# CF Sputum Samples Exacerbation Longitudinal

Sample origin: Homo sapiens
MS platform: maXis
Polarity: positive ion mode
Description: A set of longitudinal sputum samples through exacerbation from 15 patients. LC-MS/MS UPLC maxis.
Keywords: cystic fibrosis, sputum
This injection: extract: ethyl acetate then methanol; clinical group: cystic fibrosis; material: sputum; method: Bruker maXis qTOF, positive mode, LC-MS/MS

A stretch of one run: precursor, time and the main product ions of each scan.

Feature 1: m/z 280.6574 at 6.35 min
240.0989 (60), 236.9152 (22), 228.9818 (25), 222.9354 (24), 210.9701 (52), 192.9580 (42), 184.0763 (79), 174.9594 (26), 172.9546 (25), 167.0430 (28), 154.9439 (30), 140.0361 (22), 136.9311 (100), 134.0327 (21), 125.0259 (21), 124.9998 (48), 118.9207 (48), 106.0478 (23)

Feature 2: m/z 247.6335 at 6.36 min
232.9618 (44), 231.9318 (57), 230.1242 (56), 223.9469 (42), 214.9494 (41), 203.1385 (43), 200.9517 (45), 195.9056 (47), 191.9810 (57), 191.9431 (100), 184.9514 (41), 177.8989 (58), 145.9113 (42), 136.9306 (53), 128.9868 (53), 126.9717 (41), 118.9225 (86), 107.0874 (53)

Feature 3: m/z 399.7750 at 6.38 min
397.2961 (57), 339.8802 (39), 339.2256 (100), 338.9049 (46), 338.8756 (38), 332.8903 (42), 331.2220 (36), 330.8928 (40), 329.9049 (37), 327.8880 (38), 322.2169 (46), 321.2088 (52), 312.8894 (36), 295.1999 (43), 283.2743 (37), 262.9195 (36), 251.9135 (42), 239.2398 (41)

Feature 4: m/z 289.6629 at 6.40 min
254.9869 (59), 247.0850 (59), 241.1120 (59), 240.0953 (63), 239.9329 (60), 233.9196 (70), 230.9444 (80), 222.9146 (59), 194.9124 (58), 185.9135 (60), 184.0778 (71), 178.8744 (57), 177.0319 (63), 167.0404 (63), 136.9389 (65), 131.0017 (100), 125.0015 (65), 104.1070 (71)

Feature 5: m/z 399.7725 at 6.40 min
397.2945 (82), 375.8753 (49), 362.8790 (44), 357.2375 (44), 353.1237 (42), 350.8722 (51), 340.2197 (44), 339.2241 (81), 331.2096 (62), 329.9049 (47), 328.3776 (47), 318.9149 (49), 314.2125 (43), 313.2101 (100), 312.8825 (42), 311.2105 (47), 309.1355 (42), 299.8977 (44)

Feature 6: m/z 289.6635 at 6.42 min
256.0050 (56), 252.9559 (76), 242.9951 (57), 240.1037 (55), 240.0307 (73), 215.9221 (40), 214.9202 (40), 212.9165 (44), 192.9596 (57), 185.9406 (37), 184.0761 (100), 167.0199 (41), 162.9530 (38), 158.0389 (41), 144.8483 (38), 142.9503 (38), 109.1007 (40), 104.1055 (38)

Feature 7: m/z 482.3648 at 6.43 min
482.3589 (6), 476.8009 (6), 422.3235 (6), 412.0959 (8), 411.1430 (6), 386.4453 (6), 373.3501 (6), 373.1078 (6), 320.9903 (6), 313.1198 (6), 259.9974 (7), 257.8902 (7), 185.0747 (9), 184.0743 (57), 166.0619 (10), 125.0032 (10), 105.1133 (12), 104.1075 (100)

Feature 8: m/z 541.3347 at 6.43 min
541.3296 (11), 522.3498 (10), 508.0083 (6), 507.5054 (14), 500.0045 (5), 498.9970 (5), 489.4843 (5), 486.2707 (16), 485.2688 (100), 482.0694 (6), 480.5107 (5), 480.4754 (7), 451.4969 (7), 446.2142 (4), 424.4775 (6), 364.1817 (4), 281.1546 (5), 104.1079 (62)

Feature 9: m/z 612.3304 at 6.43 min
574.7776 (29), 546.3431 (27), 545.3480 (45), 544.3363 (85), 525.2504 (27), 508.2354 (27), 486.2683 (38), 485.2696 (100), 480.7899 (29), 462.8076 (26), 458.8344 (34), 438.1915 (29), 300.8877 (29), 262.0747 (28), 232.9618 (30), 200.1035 (35), 184.0788 (27), 104.1060 (68)

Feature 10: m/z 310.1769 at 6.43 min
282.8960 (76), 281.1569 (76), 280.1478 (71), 270.9215 (100), 261.9265 (71), 252.0462 (75), 251.1875 (95), 234.9038 (83), 224.8950 (70), 209.9398 (70), 192.9634 (98), 191.9424 (75), 184.0816 (85), 158.0389 (77), 149.1092 (83), 130.0263 (77), 121.1037 (75), 106.9556 (70)

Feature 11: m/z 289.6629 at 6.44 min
274.9819 (69), 262.9227 (66), 256.9323 (83), 236.9489 (86), 234.9557 (65), 232.9358 (65), 232.9132 (89), 230.9128 (76), 229.0747 (77), 222.9295 (73), 196.9292 (78), 184.0998 (71), 184.0661 (87), 162.9426 (67), 140.0150 (78), 136.9353 (76), 135.0878 (66), 104.1064 (100)

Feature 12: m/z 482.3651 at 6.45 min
482.3665 (38), 480.3506 (36), 432.8338 (18), 427.8177 (17), 420.4116 (16), 359.8687 (16), 340.2956 (17), 331.2365 (19), 328.9080 (17), 240.1116 (28), 221.9351 (19), 207.0718 (17), 194.9374 (18), 184.0756 (100), 181.0277 (21), 166.0625 (26), 124.9987 (16), 104.1075 (83)

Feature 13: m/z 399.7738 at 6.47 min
397.3228 (10), 381.2322 (11), 370.0732 (12), 363.7831 (11), 357.2316 (15), 353.3594 (12), 349.2344 (10), 340.2230 (26), 339.2253 (34), 329.8977 (11), 322.8650 (15), 322.2208 (18), 295.1963 (16), 288.8857 (11), 284.2695 (11), 283.2653 (100), 277.1644 (11), 136.9306 (10)

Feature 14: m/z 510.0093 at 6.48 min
487.1295 (49), 447.2225 (52), 446.8745 (52), 446.8156 (53), 444.8280 (49), 430.3159 (58), 418.8257 (48), 413.8714 (48), 392.7659 (55), 389.4087 (49), 388.8949 (100), 370.8739 (90), 366.6803 (49), 366.3307 (48), 339.2870 (76), 299.1572 (49), 154.9443 (47), 104.1073 (81)

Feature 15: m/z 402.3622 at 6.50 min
400.3451 (18), 376.1973 (17), 365.8624 (22), 353.8983 (17), 331.2168 (18), 328.3956 (19), 318.9078 (20), 310.8455 (29), 309.2230 (20), 302.9071 (20), 295.1843 (18), 284.2713 (36), 283.2654 (100), 282.9127 (17), 163.0138 (22), 144.1034 (19), 135.0098 (19), 97.1001 (21)

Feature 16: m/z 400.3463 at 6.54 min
400.3459 (73), 343.2752 (42), 342.1147 (42), 339.2254 (64), 338.9013 (44), 332.9097 (43), 331.2186 (100), 321.2202 (54), 318.1086 (44), 313.2090 (63), 283.2538 (53), 269.2499 (42), 253.1406 (43), 166.0362 (50), 163.0154 (51), 137.1310 (40), 133.0645 (42), 125.9914 (40)

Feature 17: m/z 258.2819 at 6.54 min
254.9593 (77), 252.9480 (46), 236.9496 (100), 234.9487 (48), 230.9326 (29), 220.9400 (26), 218.9442 (46), 217.9229 (26), 214.9494 (33), 212.9185 (29), 204.9209 (27), 201.9263 (34), 200.9257 (33), 198.9212 (26), 176.9075 (34), 106.0765 (29), 97.9590 (35), 97.1001 (28)

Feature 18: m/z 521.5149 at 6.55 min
519.3507 (59), 480.5019 (59), 462.3967 (57), 451.4990 (85), 442.4874 (52), 429.3297 (52), 415.4033 (61), 411.1793 (49), 409.9534 (56), 404.8799 (49), 390.1985 (54), 386.4766 (49), 370.8892 (54), 356.8529 (65), 305.2740 (54), 277.1810 (54), 262.9195 (54), 184.0745 (100)

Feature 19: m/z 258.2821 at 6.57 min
254.9594 (98), 241.9409 (37), 236.9482 (72), 234.9426 (46), 233.9713 (45), 219.9324 (45), 218.9406 (89), 203.9250 (47), 201.9319 (38), 200.9272 (100), 199.0379 (42), 198.9193 (54), 158.9327 (36), 157.1120 (46), 146.9131 (38), 141.0200 (35), 134.9444 (37), 130.9698 (40)

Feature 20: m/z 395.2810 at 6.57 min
395.2787 (100), 392.1942 (14), 360.4390 (15), 354.1379 (14), 351.9914 (13), 340.8900 (13), 331.2329 (13), 327.8837 (18), 310.8279 (13), 308.1949 (17), 303.1913 (12), 294.1389 (12), 283.8843 (13), 274.8928 (14), 266.9525 (15), 260.9097 (12), 235.0564 (16), 175.0331 (15)

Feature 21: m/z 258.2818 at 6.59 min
254.9624 (38), 252.9502 (23), 251.9167 (35), 237.9486 (49), 236.9526 (37), 234.9438 (100), 222.9265 (31), 218.9377 (32), 216.9311 (30), 200.9288 (41), 199.9205 (28), 198.9344 (27), 198.9174 (28), 191.9342 (31), 149.0412 (27), 146.9517 (23), 106.9618 (26), 106.0868 (28)

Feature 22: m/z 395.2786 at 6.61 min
395.2804 (100), 391.9459 (16), 391.8671 (14), 385.2842 (15), 370.9007 (15), 359.8951 (14), 354.8810 (14), 351.1891 (14), 348.1375 (14), 340.8826 (17), 334.8758 (17), 319.0571 (15), 316.0497 (14), 310.9507 (14), 294.9020 (28), 228.9934 (14), 179.0395 (14), 141.0247 (14)

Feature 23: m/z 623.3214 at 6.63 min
623.3190 (100), 581.1123 (15), 474.8213 (15), 461.2630 (18), 452.8262 (15), 443.2641 (69), 433.1361 (21), 381.2964 (15), 342.3099 (16), 341.3136 (38), 296.0706 (15), 283.0273 (48), 265.0091 (25), 204.0557 (16), 203.0503 (16), 188.1017 (16), 185.0380 (17), 176.9932 (22)

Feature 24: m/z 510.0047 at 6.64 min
508.3851 (100), 469.2783 (80), 463.8529 (49), 462.8290 (51), 448.3314 (48), 447.0975 (52), 442.2042 (45), 441.1126 (55), 431.2081 (48), 422.8185 (43), 389.8840 (47), 388.9017 (73), 374.9592 (44), 357.1254 (63), 348.0929 (46), 336.8856 (45), 220.0358 (47), 129.0908 (50)

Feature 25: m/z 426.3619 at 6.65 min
424.8466 (62), 406.8485 (60), 354.9024 (64), 339.2196 (100), 319.1993 (81), 312.8417 (84), 310.9192 (62), 306.9140 (71), 305.8898 (67), 295.8617 (62), 281.8893 (68), 244.9218 (63), 181.0316 (61), 180.9629 (66), 163.1637 (59), 163.0131 (60), 136.9330 (57), 109.1028 (69)

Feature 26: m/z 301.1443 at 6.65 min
251.9198 (41), 247.9178 (39), 236.9274 (42), 233.1106 (49), 226.9381 (38), 215.9894 (39), 208.9087 (41), 196.9069 (38), 194.9152 (84), 184.9568 (53), 155.0954 (50), 136.9321 (100), 125.0282 (43), 124.9970 (41), 118.9193 (66), 110.1070 (44), 104.1036 (45), 96.0498 (38)

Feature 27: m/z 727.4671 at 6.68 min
727.4667 (100), 706.1561 (14), 671.7238 (13), 634.7479 (18), 587.5564 (12), 482.7950 (14), 466.3552 (14), 392.3021 (11), 363.0281 (13), 353.2471 (13), 339.2810 (21), 337.2777 (24), 307.3221 (12), 294.3199 (11), 281.1480 (13), 217.0700 (11), 207.2207 (15), 184.0769 (13)

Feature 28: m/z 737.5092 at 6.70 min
737.5078 (100), 734.5750 (12), 705.7753 (12), 694.7526 (9), 679.3223 (10), 655.6403 (10), 644.0477 (10), 624.5952 (10), 596.7313 (10), 577.6154 (10), 533.7817 (9), 529.2623 (13), 186.0774 (11), 185.0825 (23), 184.0755 (100), 135.0531 (10), 134.0927 (10), 132.1020 (9)

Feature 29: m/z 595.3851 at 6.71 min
595.3887 (100), 529.0928 (6), 509.2724 (7), 506.7649 (6), 492.8300 (8), 467.8520 (7), 411.3004 (8), 407.2581 (6), 382.3366 (8), 377.1939 (8), 360.8925 (7), 308.9046 (7), 307.2174 (11), 184.0701 (6), 158.9660 (7), 157.0148 (8), 150.0146 (9), 104.1036 (7)

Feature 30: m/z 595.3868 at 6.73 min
595.3884 (100), 593.2651 (5), 578.5101 (4), 544.7766 (6), 527.2907 (4), 526.3150 (4), 509.2230 (4), 506.2140 (4), 504.7866 (5), 495.0903 (5), 487.8238 (4), 486.8001 (5), 478.8108 (4), 478.2665 (5), 437.8416 (4), 366.9367 (4), 167.9789 (4), 120.0931 (4)

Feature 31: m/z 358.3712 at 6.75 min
358.3718 (100), 341.3641 (5), 340.3607 (27), 324.8026 (2), 324.3365 (2), 315.3474 (4), 314.3405 (4), 312.9368 (2), 298.8887 (3), 281.8860 (3), 270.2370 (2), 269.9230 (2), 260.9129 (3), 252.9127 (2), 251.9106 (3), 243.8702 (2), 106.0872 (10), 102.0911 (7)

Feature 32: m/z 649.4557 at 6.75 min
649.4587 (100), 602.3352 (6), 591.2551 (6), 589.1839 (5), 570.3536 (6), 569.4841 (6), 557.7949 (5), 545.2180 (6), 527.2085 (6), 522.8398 (7), 515.2768 (6), 499.2127 (7), 497.7953 (5), 469.2635 (7), 457.8416 (5), 390.7845 (7), 381.6714 (6), 184.0785 (14)

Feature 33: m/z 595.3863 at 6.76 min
595.3877 (100), 537.3004 (8), 528.3149 (7), 515.3491 (8), 504.3306 (8), 497.5111 (8), 481.5364 (9), 465.2470 (7), 446.8535 (7), 415.8374 (7), 400.8732 (7), 398.1960 (7), 364.8277 (7), 313.2114 (7), 267.1216 (9), 233.0711 (7), 167.9806 (7), 135.0022 (7)

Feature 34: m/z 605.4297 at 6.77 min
605.4299 (100), 599.2084 (5), 504.2233 (6), 503.7855 (6), 490.8571 (5), 446.8409 (5), 437.2755 (6), 424.8590 (4), 406.7843 (5), 398.9231 (5), 309.2440 (5), 289.1090 (7), 263.9758 (5), 236.0001 (4), 177.1087 (5), 177.0902 (5), 109.1028 (5), 104.1077 (6)

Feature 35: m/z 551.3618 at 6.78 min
551.3627 (100), 495.2912 (5), 484.2085 (5), 462.2597 (6), 461.2716 (5), 448.8329 (5), 438.4665 (5), 405.4808 (8), 386.8445 (5), 377.8745 (6), 342.3172 (5), 263.2455 (5), 254.1835 (5), 247.2039 (5), 243.0845 (5), 186.0736 (6), 183.1047 (5), 115.9592 (9)

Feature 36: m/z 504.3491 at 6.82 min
504.3512 (100), 486.8441 (20), 461.2621 (31), 451.2093 (35), 446.2732 (28), 445.2705 (41), 433.1939 (24), 388.8434 (25), 386.9149 (18), 379.1600 (23), 320.8869 (19), 277.1280 (21), 265.2540 (22), 184.0728 (33), 166.0701 (18), 163.0162 (75), 124.9977 (21), 104.1048 (27)

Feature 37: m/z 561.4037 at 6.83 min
561.3993 (100), 523.2404 (17), 499.1060 (17), 480.4801 (22), 479.3553 (16), 464.8350 (21), 457.8587 (22), 456.9223 (16), 454.7765 (24), 395.9831 (20), 388.8944 (19), 360.0160 (25), 352.8807 (16), 337.2071 (16), 278.9133 (15), 248.0495 (16), 210.9272 (17), 107.9666 (18)

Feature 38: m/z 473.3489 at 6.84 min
473.3499 (100), 430.8313 (4), 419.2535 (4), 414.8600 (5), 395.8643 (6), 365.2383 (4), 350.9505 (4), 346.8909 (4), 342.8550 (8), 335.9401 (5), 305.1607 (4), 285.2541 (5), 280.0911 (5), 264.2701 (5), 238.1206 (4), 201.1690 (5), 200.0584 (4), 187.1149 (4)

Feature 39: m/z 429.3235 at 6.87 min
429.3217 (100), 386.2810 (9), 385.8626 (10), 370.8815 (8), 368.8759 (8), 343.8691 (10), 339.2255 (8), 327.8765 (11), 324.3293 (8), 313.2119 (8), 311.3005 (10), 266.9005 (8), 261.1296 (8), 260.0071 (9), 209.1332 (8), 156.1382 (8), 102.0688 (9), 99.0533 (8)

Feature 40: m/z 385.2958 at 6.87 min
385.2964 (100), 331.2211 (10), 327.8909 (9), 324.1250 (8), 300.8877 (8), 292.8978 (8), 288.8823 (8), 285.8561 (8), 283.9581 (10), 269.9263 (9), 268.8712 (8), 242.1019 (7), 217.0964 (8), 198.9144 (7), 174.8883 (7), 174.0576 (7), 170.9939 (9), 118.9225 (8)

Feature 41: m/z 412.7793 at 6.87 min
378.1995 (31), 370.8817 (70), 352.8745 (30), 350.8782 (42), 343.1981 (34), 341.2436 (30), 340.2253 (52), 339.2241 (100), 338.2092 (49), 337.2096 (36), 334.8649 (30), 326.3647 (34), 321.2130 (59), 319.2015 (39), 296.8622 (43), 213.9818 (31), 206.0878 (44), 163.0144 (41)

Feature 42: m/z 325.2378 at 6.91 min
304.8152 (35), 281.1246 (40), 280.9409 (100), 280.9178 (39), 279.9413 (39), 270.9442 (37), 262.9187 (34), 244.9266 (54), 226.9081 (37), 225.0980 (39), 220.9105 (35), 216.9192 (39), 199.9205 (43), 180.9566 (39), 177.9573 (42), 174.9014 (42), 118.9225 (37), 112.9909 (32)

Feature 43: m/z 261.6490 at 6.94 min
254.9529 (71), 236.9487 (100), 230.0517 (30), 222.9503 (34), 220.9252 (25), 219.9354 (26), 218.9414 (48), 210.9705 (27), 206.9200 (29), 201.9263 (31), 200.9293 (80), 198.9586 (37), 188.9816 (25), 181.0718 (24), 180.1303 (28), 176.9234 (31), 128.9845 (28), 118.9204 (26)

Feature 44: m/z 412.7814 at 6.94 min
409.1559 (34), 406.7883 (35), 392.8927 (39), 388.8929 (39), 370.8847 (82), 359.1970 (37), 358.2422 (43), 357.2366 (51), 354.9099 (35), 352.8758 (64), 350.8713 (36), 340.2306 (34), 339.2230 (100), 321.2127 (39), 310.9208 (46), 214.9290 (36), 198.9677 (34), 163.0239 (34)

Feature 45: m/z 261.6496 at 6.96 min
256.9770 (24), 254.9637 (44), 239.9144 (31), 237.9538 (26), 236.9497 (100), 230.9340 (27), 219.9335 (25), 218.9358 (36), 214.9786 (26), 205.0833 (26), 200.9243 (35), 190.9786 (26), 185.9026 (25), 180.9459 (24), 169.2081 (27), 159.0362 (25), 136.9306 (25), 106.9618 (28)

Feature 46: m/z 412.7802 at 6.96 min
388.9000 (38), 374.2967 (23), 370.8875 (42), 364.7669 (30), 358.2408 (27), 357.2253 (37), 352.8757 (25), 351.9018 (24), 340.2242 (38), 339.2189 (100), 321.7931 (26), 321.2150 (52), 319.1985 (23), 309.2790 (28), 302.8483 (23), 290.1488 (23), 240.1025 (23), 163.0233 (24)

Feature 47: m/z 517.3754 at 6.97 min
517.3779 (100), 478.3219 (30), 444.9875 (30), 428.9134 (25), 419.2698 (31), 417.8488 (24), 417.2672 (24), 414.8478 (25), 396.8667 (24), 388.8669 (22), 386.1324 (26), 379.8501 (37), 356.0318 (36), 330.1182 (26), 246.9474 (25), 233.0742 (23), 95.0189 (31), 86.0919 (29)

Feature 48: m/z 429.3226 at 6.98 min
429.3229 (95), 405.8616 (7), 390.8632 (6), 390.3518 (7), 370.8853 (7), 361.2102 (6), 357.8630 (6), 339.2231 (9), 327.8801 (8), 321.2100 (6), 313.2089 (7), 312.9202 (6), 312.2975 (23), 311.2971 (100), 200.0415 (6), 174.9409 (6), 169.0424 (6), 163.0175 (6)

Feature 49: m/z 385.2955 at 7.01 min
385.2959 (100), 336.2028 (26), 329.2365 (23), 313.2066 (49), 296.2042 (26), 295.1950 (34), 293.1465 (21), 276.8928 (25), 271.1360 (24), 261.0093 (23), 237.9210 (28), 230.9945 (29), 186.9271 (22), 180.9579 (23), 166.0619 (23), 164.9456 (25), 162.9544 (30), 136.9330 (21)

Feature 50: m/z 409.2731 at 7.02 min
409.2691 (100), 370.8871 (20), 358.3789 (22), 356.1483 (20), 352.8783 (31), 345.2138 (21), 341.2759 (20), 339.2223 (49), 338.2165 (20), 337.2180 (36), 331.2129 (38), 320.9012 (19), 313.2059 (25), 298.2491 (18), 296.3652 (18), 295.1963 (28), 266.9590 (20), 163.0189 (19)

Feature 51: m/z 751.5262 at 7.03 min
751.5256 (100), 748.6414 (6), 708.3790 (4), 668.1900 (5), 613.5740 (4), 607.5729 (5), 604.7701 (6), 477.8184 (4), 418.8909 (4), 310.2002 (4), 293.0716 (5), 258.9364 (4), 185.0841 (5), 184.0771 (9), 145.0975 (6), 135.0022 (4), 133.0897 (4), 104.1067 (5)

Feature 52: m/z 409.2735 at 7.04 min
374.7704 (41), 370.8734 (63), 357.8705 (45), 352.8776 (64), 345.8982 (41), 345.3876 (42), 339.2174 (71), 337.2115 (67), 336.2065 (46), 332.2333 (41), 331.2119 (58), 321.2352 (67), 314.8938 (51), 313.2077 (94), 295.1966 (100), 264.2766 (45), 232.2242 (49), 184.0728 (40)

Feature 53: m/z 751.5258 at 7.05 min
751.5250 (100), 732.2435 (8), 709.3858 (10), 708.5062 (15), 707.5049 (14), 688.1431 (10), 657.7211 (9), 642.2258 (12), 613.5626 (8), 392.8803 (12), 361.2859 (12), 358.9745 (10), 211.1382 (10), 185.0759 (9), 184.0746 (23), 164.0063 (10), 107.0853 (11), 94.0803 (9)

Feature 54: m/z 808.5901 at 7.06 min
808.5837 (100), 782.5718 (19), 750.5190 (36), 749.5097 (34), 749.1750 (17), 720.7480 (25), 625.5211 (28), 603.5258 (19), 583.3069 (18), 526.7881 (21), 467.2754 (21), 297.2532 (20), 236.2448 (38), 208.0016 (20), 197.0773 (16), 184.0758 (67), 149.1286 (26), 146.9952 (16)

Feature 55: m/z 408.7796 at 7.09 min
388.9023 (67), 376.8654 (50), 370.8872 (58), 368.8851 (59), 363.1836 (44), 339.2231 (55), 336.8563 (49), 334.8681 (45), 331.2196 (100), 330.9287 (46), 318.8581 (59), 313.2361 (49), 313.2054 (87), 298.0429 (49), 295.2000 (80), 281.1913 (46), 237.0745 (45), 201.0590 (51)

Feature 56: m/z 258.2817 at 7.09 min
254.9629 (33), 252.9572 (28), 237.9522 (32), 236.9471 (69), 234.9442 (100), 230.9461 (28), 225.9318 (30), 218.9406 (59), 201.9218 (28), 200.9211 (80), 198.9215 (52), 191.9452 (38), 161.9660 (26), 140.9136 (58), 134.9432 (34), 130.9357 (31), 128.9845 (25), 97.9925 (46)

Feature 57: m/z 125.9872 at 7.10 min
120.9408 (34), 116.9342 (100), 107.0586 (38)

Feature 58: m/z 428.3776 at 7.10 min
428.3766 (52), 419.2644 (38), 411.8213 (27), 382.8777 (28), 368.9065 (27), 339.2259 (45), 331.9106 (27), 327.3614 (31), 313.3136 (30), 311.2959 (100), 297.9055 (27), 276.8895 (32), 265.2611 (31), 263.8885 (29), 247.2446 (27), 201.0844 (31), 180.9576 (39), 168.9803 (27)

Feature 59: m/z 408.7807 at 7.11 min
394.7998 (45), 370.8814 (73), 352.8815 (49), 349.2464 (41), 343.2346 (70), 334.8685 (45), 332.2152 (49), 331.2162 (100), 327.8909 (43), 321.8717 (43), 314.2090 (50), 313.2066 (40), 295.1906 (60), 292.9012 (91), 214.9173 (48), 199.0828 (40), 170.9653 (40), 127.1108 (45)

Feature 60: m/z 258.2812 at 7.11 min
254.9567 (41), 253.9566 (42), 252.9501 (40), 250.9731 (37), 237.9333 (45), 236.9448 (71), 235.9451 (45), 234.9435 (70), 231.1034 (43), 218.9386 (56), 200.9275 (100), 200.2048 (37), 200.0078 (37), 198.9220 (77), 198.0116 (43), 172.9722 (49), 158.9333 (42), 155.9164 (50)
